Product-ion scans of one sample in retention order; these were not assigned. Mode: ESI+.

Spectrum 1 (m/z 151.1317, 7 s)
<moz>135.104 134.096 151.131 120.081 136.107 121.083</moz>
<abundance>100 28 17 11 6 4</abundance>

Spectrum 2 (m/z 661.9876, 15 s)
<moz>659.986 622.017 640.987 465.864 651.018 371.971 515.519 520.193 642.017 334.884</moz>
<abundance>100 17 13 11 9 8 8 8 7 7</abundance>

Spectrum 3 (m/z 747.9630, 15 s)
<moz>128.067 705.973 288.958 381.932 622.026 287.006 729.968 664.975 285.054 280.879</moz>
<abundance>100 27 18 17 17 16 15 15 14 13</abundance>

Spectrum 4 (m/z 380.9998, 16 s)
<moz>203.051 204.059 313.202 370.024 333.022 360.137 182.032 214.981 319.151 331.013</moz>
<abundance>100 20 18 15 15 15 15 14 14 13</abundance>

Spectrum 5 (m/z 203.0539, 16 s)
<moz>203.051 131.001 191.026 127.035 112.958 154.964 129.941 129.030 152.956 154.022</moz>
<abundance>100 29 15 13 11 11 11 10 10 10</abundance>

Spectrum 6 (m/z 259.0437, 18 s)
<moz>229.028 259.042 201.044 156.036 169.024 198.039 161.033 213.016 98.973 149.027</moz>
<abundance>100 54 23 22 22 22 22 21 21 21</abundance>

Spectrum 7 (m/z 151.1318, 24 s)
<moz>135.104 134.096 136.106 151.131 110.975 120.081 132.002 110.010 146.998 119.070</moz>
<abundance>100 20 17 13 10 9 9 6 5 5</abundance>

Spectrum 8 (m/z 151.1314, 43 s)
<moz>135.104 151.130 134.095 136.107 132.003 120.079 135.077 119.049 92.942 122.098</moz>
<abundance>100 34 27 23 10 9 6 5 5 5</abundance>

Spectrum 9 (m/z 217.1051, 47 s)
<moz>217.104 174.988 98.106 164.905 176.902 178.045 184.000 186.965 181.989 156.982</moz>
<abundance>100 25 16 14 14 14 13 13 12 12</abundance>

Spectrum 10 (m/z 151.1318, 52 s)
<moz>135.104 134.095 136.106 132.003 151.129 106.064 100.113 115.062 46.966 127.891</moz>
<abundance>100 26 19 14 12 6 6 5 4 4</abundance>

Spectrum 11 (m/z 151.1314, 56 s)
<moz>135.104 136.107 151.130 120.080 134.098 132.002 121.022 133.091 122.018 119.080</moz>
<abundance>100 19 16 15 9 7 6 5 4 4</abundance>

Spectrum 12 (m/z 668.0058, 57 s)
<moz>622.026 550.078 623.019 494.358 477.991 358.372 394.128 310.990 625.452 383.977</moz>
<abundance>100 17 15 14 14 14 12 11 11 11</abundance>

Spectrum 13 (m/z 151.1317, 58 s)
<moz>135.104 151.133 134.095 120.081 136.109 95.024 110.012 132.000 98.973 128.990</moz>
<abundance>100 64 47 14 14 9 9 8 8 8</abundance>

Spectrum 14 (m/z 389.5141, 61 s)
<moz>281.901 313.205 149.024 339.998 349.004 360.246 368.001 250.909 341.223 368.914</moz>
<abundance>100 93 88 87 83 78 78 76 75 72</abundance>

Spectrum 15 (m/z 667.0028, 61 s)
<moz>622.024 623.030 558.037 565.740 440.084 244.967 334.891 359.926 649.480 603.930</moz>
<abundance>100 19 16 15 14 13 13 12 12 11</abundance>

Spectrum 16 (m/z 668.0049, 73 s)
<moz>622.025 623.020 622.773 546.025 662.519 413.976 415.967 426.891 335.955 477.988</moz>
<abundance>100 27 12 11 11 11 11 10 9 9</abundance>

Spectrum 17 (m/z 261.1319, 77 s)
<moz>261.131 216.103 257.247 163.072 221.952 134.102 174.904 178.965 149.010 174.993</moz>
<abundance>100 15 14 14 14 12 12 11 11 10</abundance>

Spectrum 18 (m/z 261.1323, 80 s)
<moz>261.129 238.949 254.900 244.936 134.036 229.212 193.000 239.907 175.998 219.115</moz>
<abundance>100 23 16 16 14 14 13 13 13 13</abundance>

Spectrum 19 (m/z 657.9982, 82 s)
<moz>282.924 451.957 546.420 358.202 448.899 500.871 233.079 471.876 612.111 417.173</moz>
<abundance>100 98 85 83 83 83 80 80 80 78</abundance>

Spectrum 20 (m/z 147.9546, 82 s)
<moz>135.104 134.097 120.081 101.955 124.016 133.083 104.011 110.978 130.065 134.993</moz>
<abundance>100 27 21 11 9 9 8 8 8 8</abundance>

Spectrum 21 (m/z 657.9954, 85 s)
<moz>641.006 622.038 363.309 602.022 465.911 238.872 393.302 431.811 579.460 432.961</moz>
<abundance>100 73 58 57 53 52 50 50 49 47</abundance>

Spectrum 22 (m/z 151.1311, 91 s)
<moz>135.103 134.096 151.131 120.081 136.109 122.087 121.027 148.115 93.055 132.005</moz>
<abundance>100 30 18 11 9 7 5 5 5 5</abundance>

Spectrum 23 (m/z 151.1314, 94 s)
<moz>135.104 151.130 134.095 108.083 120.082 132.001 119.012 94.081 141.053 122.095</moz>
<abundance>100 28 19 10 9 8 8 7 7 7</abundance>

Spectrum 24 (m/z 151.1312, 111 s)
<moz>135.103 134.095 151.134 132.005 120.081 136.106 91.056 135.051 126.972 118.064</moz>
<abundance>100 27 18 13 12 12 10 9 8 8</abundance>

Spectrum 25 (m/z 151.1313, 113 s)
<moz>135.104 134.095 132.006 151.129 119.069 148.115 120.083 122.095 90.902 136.111</moz>
<abundance>100 46 30 18 12 12 11 10 10 9</abundance>

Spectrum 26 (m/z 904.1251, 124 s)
<moz>644.006 283.107 645.008 646.010 560.032 652.023 496.995 792.995 167.064 670.209</moz>
<abundance>100 22 21 17 7 7 7 6 6 6</abundance>

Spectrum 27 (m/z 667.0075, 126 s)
<moz>622.025 623.028 641.002 572.954 577.900 605.428 664.020 593.786 410.026 543.006</moz>
<abundance>100 36 16 15 14 14 13 12 11 11</abundance>

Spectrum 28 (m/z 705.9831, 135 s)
<moz>644.006 705.977 602.013 644.998 645.080 571.121 623.965 523.962 686.964 414.924</moz>
<abundance>100 34 24 24 12 12 11 10 10 10</abundance>

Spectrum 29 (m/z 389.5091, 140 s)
<moz>371.016 270.926 340.222 359.273 226.970 89.941 332.002 177.008 268.087 309.221</moz>
<abundance>100 84 83 81 77 75 70 66 66 66</abundance>

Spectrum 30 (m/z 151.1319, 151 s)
<moz>135.104 151.131 134.096 132.003 115.053 136.106 120.083 122.091</moz>
<abundance>100 75 57 30 23 17 14 10</abundance>

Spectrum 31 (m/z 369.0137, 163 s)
<moz>269.938 309.981 258.279 364.969 345.126 342.845 359.265 226.931 262.995 245.999</moz>
<abundance>100 82 80 70 66 64 62 61 61 60</abundance>

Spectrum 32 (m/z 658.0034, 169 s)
<moz>630.984 641.012 231.972 602.018 629.640 491.976 399.237 462.473 639.960 640.977</moz>
<abundance>100 92 84 84 84 76 66 64 62 62</abundance>

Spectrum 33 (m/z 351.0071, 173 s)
<moz>349.182 194.943 271.959 158.921 132.964 311.998 320.831 249.939 231.999 290.957</moz>
<abundance>100 11 11 10 9 9 9 8 8 7</abundance>

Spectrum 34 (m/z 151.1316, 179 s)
<moz>135.103 134.098 151.131 132.005 136.104 120.079 132.082 121.084 146.974 106.004</moz>
<abundance>100 36 27 17 15 12 10 10 10 9</abundance>

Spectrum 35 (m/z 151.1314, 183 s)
<moz>135.103 134.096 151.129 136.110 106.063 120.080 119.071 132.002 122.096 121.101</moz>
<abundance>100 36 27 18 14 13 7 7 6 6</abundance>

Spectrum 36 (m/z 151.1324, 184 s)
<moz>135.105 134.095 151.130 120.082 136.109 95.059 132.005 91.054 119.075 123.111</moz>
<abundance>100 38 27 23 21 13 13 12 10 9</abundance>

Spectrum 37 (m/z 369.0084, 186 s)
<moz>355.949 243.940 289.983 325.298 309.945 208.011 337.998 318.997 345.665 154.076</moz>
<abundance>100 87 85 85 84 80 80 78 78 72</abundance>

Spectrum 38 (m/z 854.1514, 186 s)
<moz>644.011 645.012 646.023 198.889 517.531 233.125 416.836 594.892 368.013 404.871</moz>
<abundance>100 15 10 8 8 7 7 7 7 6</abundance>

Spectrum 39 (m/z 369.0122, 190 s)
<moz>247.931 350.999 186.946 245.944 361.260 340.009 358.002 243.164 327.996 215.986</moz>
<abundance>100 86 80 80 76 75 73 70 70 68</abundance>

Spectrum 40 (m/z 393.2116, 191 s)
<moz>393.207 292.960 278.978 348.107 347.993 350.049 265.087 329.020 349.192 325.008</moz>
<abundance>100 14 14 13 13 13 12 12 12 12</abundance>

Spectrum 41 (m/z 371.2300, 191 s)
<moz>339.004 349.001 247.935 348.653 312.931 331.951 360.405 369.289 250.937 149.944</moz>
<abundance>100 79 48 42 39 38 37 32 31 29</abundance>

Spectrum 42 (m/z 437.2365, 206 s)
<moz>437.232 155.123 238.909 404.003 280.866 332.960 327.153 233.140 224.998 261.082</moz>
<abundance>100 10 10 9 8 8 8 7 7 7</abundance>

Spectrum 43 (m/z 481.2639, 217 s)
<moz>481.260 152.949 459.047 337.972 186.079 300.968 333.068 149.022 433.852 225.103</moz>
<abundance>100 14 10 9 8 8 8 8 7 6</abundance>

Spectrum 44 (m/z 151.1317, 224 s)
<moz>135.105 134.096 151.129 136.109 103.055 121.086 124.012 101.039 122.089 106.006</moz>
<abundance>100 39 23 16 8 7 6 6 6 6</abundance>

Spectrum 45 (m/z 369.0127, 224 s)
<moz>348.997 360.001 347.095 247.926 321.230 100.973 257.145 326.988 297.993 277.212</moz>
<abundance>100 48 43 39 37 35 32 30 29 28</abundance>

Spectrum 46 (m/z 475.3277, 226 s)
<moz>475.322 452.549 245.129 407.149 453.041 359.046 315.061 330.090 283.078 267.110</moz>
<abundance>100 14 13 12 11 11 11 11 10 10</abundance>

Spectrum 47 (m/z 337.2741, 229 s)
<moz>148.062 337.271 204.124 136.061 151.021 273.912 285.118 97.989 280.099 335.252</moz>
<abundance>100 79 78 76 23 21 19 19 18 18</abundance>

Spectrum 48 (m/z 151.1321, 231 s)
<moz>135.103 134.095 151.129 136.106 107.076 108.083 120.080 120.024 115.059 135.146</moz>
<abundance>100 29 16 10 8 7 7 6 6 6</abundance>

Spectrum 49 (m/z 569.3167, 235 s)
<moz>569.310 504.914 318.987 435.836 523.990 525.307 284.879 296.932 453.143 188.006</moz>
<abundance>100 14 13 13 12 11 11 10 10 9</abundance>

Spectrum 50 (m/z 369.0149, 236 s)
<moz>329.996 341.240 328.992 358.018 265.940 348.974 135.121 233.240 130.159 349.005</moz>
<abundance>100 83 72 69 69 68 67 67 64 61</abundance>

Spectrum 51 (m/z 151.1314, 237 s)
<moz>135.104 151.130 134.097 120.080 136.106 132.003 45.942 111.008 130.006 121.086</moz>
<abundance>100 40 20 17 15 12 11 10 7 6</abundance>

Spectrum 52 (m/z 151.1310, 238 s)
<moz>135.104 134.097 151.131 136.107 132.000 120.082 121.084 128.019 143.067 119.073</moz>
<abundance>100 48 33 28 22 16 13 10 8 8</abundance>

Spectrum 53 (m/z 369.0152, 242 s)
<moz>355.961 339.009 272.951 311.847 328.079 345.007 265.953 335.357 247.932 349.002</moz>
<abundance>100 75 69 63 57 55 54 53 52 51</abundance>

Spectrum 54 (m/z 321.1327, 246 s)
<moz>321.130 302.095 299.090 263.971 209.072 195.989 219.121 269.131 274.977 258.103</moz>
<abundance>100 19 15 11 10 10 9 9 9 8</abundance>

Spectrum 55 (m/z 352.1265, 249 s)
<moz>352.125 116.053 319.990 290.089 320.998 117.051 305.947 128.143 296.075 261.030</moz>
<abundance>100 25 13 12 12 12 12 11 11 11</abundance>

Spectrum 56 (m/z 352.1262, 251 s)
<moz>352.126 116.051 328.920 107.088 308.234 98.979 101.947 300.151 118.069 157.027</moz>
<abundance>100 24 14 14 13 12 12 12 12 12</abundance>

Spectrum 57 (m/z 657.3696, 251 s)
<moz>657.366 496.870 567.835 272.034 478.452 641.012 246.930 600.994 228.006 387.953</moz>
<abundance>100 12 10 10 10 10 10 10 9 9</abundance>

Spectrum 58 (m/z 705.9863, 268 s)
<moz>644.010 582.013 603.016 623.071 445.096 427.340 660.932 538.014 650.982 421.886</moz>
<abundance>100 18 14 14 13 13 13 12 12 11</abundance>

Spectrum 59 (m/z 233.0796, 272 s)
<moz>233.077 213.126 100.991 210.947 208.951 147.116 193.024 124.987 132.002 192.942</moz>
<abundance>100 11 11 10 9 8 8 7 7 7</abundance>

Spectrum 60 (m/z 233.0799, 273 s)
<moz>233.077 201.886 169.022 194.002 212.952 174.073 112.920 182.903 122.963 189.041</moz>
<abundance>100 15 14 14 13 10 9 9 9 9</abundance>

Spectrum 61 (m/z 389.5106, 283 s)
<moz>271.936 349.004 360.009 268.990 340.006 338.999 307.955 191.042 328.995 332.938</moz>
<abundance>100 69 67 65 61 59 57 56 56 56</abundance>

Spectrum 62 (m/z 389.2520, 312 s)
<moz>389.250 387.179 379.122 340.013 339.984 347.085 354.378 349.004 371.971 149.021</moz>
<abundance>100 50 48 40 34 34 33 32 32 31</abundance>

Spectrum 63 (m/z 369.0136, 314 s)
<moz>349.001 348.017 229.918 267.976 339.195 328.991 332.949 360.009 200.982 303.938</moz>
<abundance>100 86 86 66 62 59 57 57 56 54</abundance>

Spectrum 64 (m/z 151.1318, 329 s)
<moz>135.103 134.096 151.129 120.082 136.106 119.075 108.083 110.010 110.973 122.096</moz>
<abundance>100 56 30 21 19 5 5 5 4 4</abundance>

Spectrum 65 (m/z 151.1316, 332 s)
<moz>135.104 134.097 136.107 151.131 120.081 121.082 91.058 135.146 137.890 128.981</moz>
<abundance>100 45 19 15 14 5 4 4 4 3</abundance>

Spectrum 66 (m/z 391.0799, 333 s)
<moz>391.078 255.074 242.064 269.079 278.078 165.976 166.987 332.067 279.090 360.062</moz>
<abundance>100 24 21 14 13 12 12 11 11 10</abundance>

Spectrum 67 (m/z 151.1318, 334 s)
<moz>135.104 134.096 151.131 136.107 132.000 91.056 124.016 95.076 120.081 122.098</moz>
<abundance>100 41 33 17 10 7 6 6 6 6</abundance>

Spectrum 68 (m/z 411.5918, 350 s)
<moz>391.075 400.081 392.076 278.076 166.985 255.074 401.082 248.067 165.979 362.071</moz>
<abundance>100 43 37 18 18 17 16 14 13 10</abundance>

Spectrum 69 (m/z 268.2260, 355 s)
<moz>268.224 212.993 243.062 132.982 201.132 177.979 251.196 143.091 198.959 224.975</moz>
<abundance>100 14 10 10 10 8 8 7 7 7</abundance>

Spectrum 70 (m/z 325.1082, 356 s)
<moz>204.086 172.114 205.089 206.086 116.052 272.885 207.083 183.949 304.014 220.993</moz>
<abundance>100 17 13 5 5 5 4 4 4 4</abundance>

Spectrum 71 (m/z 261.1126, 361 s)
<moz>194.920 140.072 252.146 259.123 185.035 226.946 245.070 219.985 162.984 174.055</moz>
<abundance>100 92 91 85 84 80 77 76 72 72</abundance>

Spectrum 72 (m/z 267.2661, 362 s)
<moz>151.075 253.982 192.906 131.007 149.978 183.927 209.153 142.060 265.169 224.999</moz>
<abundance>100 85 84 81 73 72 69 68 68 66</abundance>

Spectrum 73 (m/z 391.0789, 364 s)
<moz>391.075 349.000 166.983 243.074 340.729 255.078 165.983 294.912 249.065 373.974</moz>
<abundance>100 78 72 34 33 33 33 33 32 31</abundance>

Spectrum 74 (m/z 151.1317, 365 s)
<moz>135.104 134.096 151.129 136.108 137.110 120.081 121.083 107.064 134.126 107.084</moz>
<abundance>100 33 16 14 7 7 7 5 4 4</abundance>

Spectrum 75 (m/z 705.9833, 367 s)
<moz>644.011 645.009 311.788 527.938 392.076 685.099 622.007 492.864 294.164 594.805</moz>
<abundance>100 14 13 13 11 9 9 9 8 8</abundance>

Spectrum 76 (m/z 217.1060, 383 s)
<moz>217.103 134.006 133.930 200.002 101.949 198.186 195.908 173.982</moz>
<abundance>100 12 9 8 8 8 6 6</abundance>

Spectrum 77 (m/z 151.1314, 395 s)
<moz>135.104 134.095 136.106 151.131 120.082 107.072</moz>
<abundance>100 26 19 17 8 3</abundance>

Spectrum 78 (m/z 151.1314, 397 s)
<moz>135.104 134.097 120.081 151.132 136.108 119.072</moz>
<abundance>100 44 21 20 20 3</abundance>

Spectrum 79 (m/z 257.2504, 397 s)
<moz>240.197 222.185 93.076 257.249 95.084 190.086 197.972 145.098 243.990 209.061</moz>
<abundance>100 21 17 15 15 14 14 13 13 13</abundance>

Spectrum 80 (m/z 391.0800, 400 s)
<moz>349.000 329.758 320.992 373.971 205.959 325.066 360.003 101.951 253.054 358.014</moz>
<abundance>100 46 39 39 38 38 37 36 36 36</abundance>

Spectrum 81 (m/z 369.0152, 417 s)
<moz>349.002 367.151 118.919 263.968 317.212 351.115 352.949 325.999 228.935 229.927</moz>
<abundance>100 80 78 75 73 70 70 68 65 65</abundance>

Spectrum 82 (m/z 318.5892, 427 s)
<moz>257.265 235.963 256.262 298.278 300.288 132.098 254.986 249.084 158.931 173.006</moz>
<abundance>100 79 64 54 54 53 52 50 48 48</abundance>

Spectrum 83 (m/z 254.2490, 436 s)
<moz>254.246 200.061 135.038 100.077 107.080 123.116 195.914 248.968 140.912 177.910</moz>
<abundance>100 16 15 14 14 14 14 12 12 11</abundance>

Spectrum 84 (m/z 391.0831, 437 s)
<moz>349.001 360.021 317.936 238.095 149.020 381.423 107.968 362.078 267.931 338.093</moz>
<abundance>100 91 84 80 78 78 73 65 63 63</abundance>

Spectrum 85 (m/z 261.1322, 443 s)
<moz>261.131 147.078 115.038 96.901 213.237 223.036 183.088 161.999 238.937 161.036</moz>
<abundance>100 14 13 13 13 12 12 12 12 12</abundance>

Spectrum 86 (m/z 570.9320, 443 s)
<moz>316.931 318.925 570.923 517.985 128.987 317.929 306.894 406.873 201.016 381.097</moz>
<abundance>100 45 32 16 15 15 14 14 12 12</abundance>

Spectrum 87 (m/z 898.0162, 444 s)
<moz>276.988 644.010 277.990 522.515 279.986 276.110 645.015 278.987 146.097 485.768</moz>
<abundance>100 37 17 8 7 7 7 7 7 6</abundance>

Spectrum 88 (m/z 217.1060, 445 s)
<moz>217.104 100.989 167.976 174.994 195.964 148.908 165.977 169.105 177.122 164.984</moz>
<abundance>100 11 11 11 10 10 9 9 9 8</abundance>

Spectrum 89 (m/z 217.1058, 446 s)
<moz>217.103 193.003 198.149 111.079 174.994 140.917 162.101</moz>
<abundance>100 11 11 9 9 8 8</abundance>

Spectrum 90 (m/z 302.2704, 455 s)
<moz>302.268 300.290 242.247 198.956 232.138 214.141 173.127 198.906 279.227 282.285</moz>
<abundance>100 20 17 9 9 9 8 8 8 8</abundance>

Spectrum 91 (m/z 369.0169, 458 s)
<moz>349.000 330.988 259.893 100.970 171.948 266.906 256.896 185.005 339.010 171.114</moz>
<abundance>100 70 68 66 63 62 57 56 56 55</abundance>

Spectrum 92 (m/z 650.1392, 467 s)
<moz>650.134 527.149 555.149 509.139 543.132 556.145 591.121 593.117 510.155 528.142</moz>
<abundance>100 34 26 23 21 19 19 19 18 17</abundance>

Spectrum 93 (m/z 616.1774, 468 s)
<moz>616.175 557.162 558.168 222.905 499.155 614.184 542.135 434.247 532.806 556.156</moz>
<abundance>100 70 18 7 7 7 7 6 6 6</abundance>

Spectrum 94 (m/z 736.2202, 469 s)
<moz>614.161 572.153 615.165 612.158 632.167 658.180 634.179 616.170 634.274 714.129</moz>
<abundance>100 65 43 31 27 27 25 21 16 15</abundance>

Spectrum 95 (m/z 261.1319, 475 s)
<moz>261.128 209.032 203.140 166.029 205.902 199.912 159.931 211.092 133.084 222.182</moz>
<abundance>100 12 12 11 10 9 9 8 8 8</abundance>

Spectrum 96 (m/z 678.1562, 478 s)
<moz>616.176 617.175 618.176 558.161 634.199 557.165 636.168 499.150 498.179 616.273</moz>
<abundance>100 50 32 18 15 15 14 13 13 12</abundance>

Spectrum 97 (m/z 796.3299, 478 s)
<moz>616.175 617.177 557.161 618.192 615.183 614.163 558.163 643.989 720.824 678.137</moz>
<abundance>100 45 15 10 10 10 10 10 9 9</abundance>

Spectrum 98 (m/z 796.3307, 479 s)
<moz>616.176 617.177 618.178 557.167 614.166 528.405 176.070 387.033 445.781 545.472</moz>
<abundance>100 43 19 14 13 13 10 10 10 9</abundance>

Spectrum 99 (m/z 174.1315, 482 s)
<moz>174.129 132.004 132.075 118.069 108.983 129.055 132.079 101.949 158.929 128.981</moz>
<abundance>100 22 15 14 12 12 12 12 9 9</abundance>

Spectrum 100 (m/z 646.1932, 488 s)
<moz>644.012 646.189 329.176 230.939 499.007 587.113 601.781 291.019 222.163 493.660</moz>
<abundance>100 14 6 4 4 4 4 4 3 3</abundance>

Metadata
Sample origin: Streptococcus oralis
Acquired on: maXis
Material: biofilm extract
Study: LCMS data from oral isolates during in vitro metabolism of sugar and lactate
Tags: oral bacteria
